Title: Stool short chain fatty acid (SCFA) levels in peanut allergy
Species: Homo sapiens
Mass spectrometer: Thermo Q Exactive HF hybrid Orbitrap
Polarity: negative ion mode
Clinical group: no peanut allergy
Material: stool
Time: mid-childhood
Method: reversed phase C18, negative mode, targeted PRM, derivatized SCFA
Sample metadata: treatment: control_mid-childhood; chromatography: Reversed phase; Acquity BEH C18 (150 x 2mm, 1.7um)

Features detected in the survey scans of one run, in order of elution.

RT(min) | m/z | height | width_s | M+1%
8.08 | 319.022 | 1.9e4 | 6 | -
8.08 | 223.086 | 1.9e4 | 2 | -
8.08 | 266.990 | 1.5e4 | 2 | -
8.09 | 199.002 | 1.5e4 | 5 | -
8.09 | 248.999 | 1.5e4 | 5 | -
8.09 | 234.911 | 1.2e4 | 4 | -
8.09 | 421.884 | 2.1e4 | 53 | -
8.09 | 189.921 | 1.8e4 | 4 | -
8.09 | 277.877 | 1.6e4 | 5 | -
8.09 | 257.025 | 1.4e4 | 4 | -
8.09 | 249.019 | 9.9e3 | 3 | -
8.09 | 263.889 | 9.0e3 | 3 | -
8.09 | 207.025 | 8.8e3 | 3 | -
8.09 | 171.830 | 2.4e4 | 3 | -
8.09 | 365.024 | 1.5e4 | 4 | -
8.09 | 170.832 | 1.5e4 | 4 | -
8.09 | 229.874 | 1.4e4 | 3 | -
8.09 | 262.976 | 1.4e4 | 3 | -
8.09 | 247.924 | 1.1e4 | 3 | -
8.09 | 162.838 | 1.0e4 | 4 | -
8.09 | 168.835 | 9.6e3 | 3 | -
8.09 | 188.932 | 7.2e3 | 3 | -
8.09 | 291.884 | 6.4e3 | 2 | -
8.10 | 281.005 | 1.5e4 | 3 | -
8.10 | 377.044 | 7.4e3 | 2 | -
8.10 | 160.935 | 1.7e4 | 4 | -
8.10 | 201.113 | 1.4e4 | 4 | -
8.10 | 202.986 | 1.4e4 | 2 | -
8.10 | 329.955 | 1.3e4 | 3 | -
8.10 | 190.993 | 1.3e4 | 2 | -
8.10 | 203.844 | 1.3e4 | 3 | -
8.10 | 234.158 | 1.0e4 | 2 | -
8.10 | 219.863 | 9.9e3 | 3 | -
8.10 | 172.829 | 7.2e3 | 1 | -
8.11 | 237.924 | 1.2e4 | 4 | -
8.11 | 154.995 | 1.1e4 | 4 | -
8.11 | 259.816 | 1.1e4 | 3 | -
8.11 | 358.995 | 1.1e4 | 4 | -
8.11 | 443.866 | 1.0e4 | 5 | -
8.11 | 262.851 | 1.0e4 | 3 | -
8.11 | 226.918 | 8.6e3 | 3 | -
8.11 | 154.927 | 7.0e3 | 3 | -
8.11 | 265.851 | 2.5e4 | 5 | -
8.11 | 241.882 | 2.4e4 | 5 | -
8.11 | 173.828 | 1.6e4 | 2 | -
8.11 | 170.987 | 1.4e4 | 2 | -
8.11 | 304.914 | 1.2e4 | 3 | -
8.11 | 308.125 | 1.2e4 | 3 | -
8.12 | 267.848 | 2.0e4 | 5 | -
8.12 | 199.805 | 1.3e4 | 3 | -
8.12 | 325.862 | 1.1e4 | 3 | -
8.12 | 265.890 | 9.2e3 | 3 | -
8.12 | 488.829 | 8.5e3 | 2 | -
8.12 | 226.900 | 7.3e3 | 1 | -
8.12 | 228.908 | 1.1e4 | 2 | -
8.12 | 213.873 | 1.1e4 | 3 | -
8.12 | 248.979 | 8.5e3 | 3 | -
8.12 | 339.909 | 6.8e3 | 2 | -
8.12 | 305.918 | 6.0e3 | 2 | -
8.13 | 301.918 | 1.4e4 | 5 | -
8.13 | 329.839 | 1.3e4 | 4 | -
8.13 | 287.906 | 1.3e4 | 4 | -
8.13 | 160.841 | 1.1e4 | 3 | -
8.13 | 311.834 | 8.8e3 | 3 | -
8.13 | 212.003 | 5.7e3 | 2 | -
8.13 | 317.056 | 1.9e4 | 2 | -
8.13 | 228.125 | 1.4e4 | 3 | -
8.13 | 256.985 | 1.3e4 | 4 | -
8.13 | 335.014 | 1.2e4 | 5 | -
8.13 | 307.891 | 9.7e3 | 3 | -
8.13 | 216.993 | 7.4e3 | 3 | -
8.13 | 339.200 | 6.6e3 | 3 | -
8.13 | 174.926 | 1.2e4 | 4 | -
8.13 | 294.982 | 1.1e4 | 3 | -
8.13 | 166.926 | 1.1e4 | 3 | -
8.13 | 227.011 | 1.0e4 | 2 | -
8.13 | 233.947 | 9.7e3 | 2 | -
8.13 | 467.286 | 9.6e3 | 1 | -
8.13 | 302.899 | 9.3e3 | 3 | -
8.13 | 403.879 | 8.1e3 | 3 | -
8.14 | 265.109 | 2.1e4 | 3 | -
8.14 | 166.907 | 9.2e3 | 4 | -
8.14 | 243.006 | 9.1e3 | 2 | -
8.14 | 250.145 | 8.5e3 | 3 | -
8.14 | 307.022 | 1.5e4 | 4 | -
8.14 | 166.014 | 1.3e4 | 4 | -
8.14 | 401.006 | 1.1e4 | 2 | -
8.14 | 168.991 | 7.6e3 | 4 | -
8.15 | 190.993 | 1.5e4 | 2 | -
8.15 | 307.031 | 1.2e4 | 2 | -
8.15 | 395.035 | 1.1e4 | 4 | -
8.15 | 343.867 | 1.6e4 | 4 | -
8.16 | 251.015 | 2.6e4 | 4 | -
8.16 | 283.913 | 1.9e4 | 70 | -
8.16 | 269.042 | 1.7e4 | 2 | -
8.16 | 302.991 | 1.7e4 | 7 | -
8.16 | 152.996 | 1.4e4 | 5 | -
8.16 | 334.025 | 2.6e4 | 3 | -
8.16 | 400.014 | 2.3e4 | 4 | -
8.16 | 170.986 | 2.2e4 | 4 | -
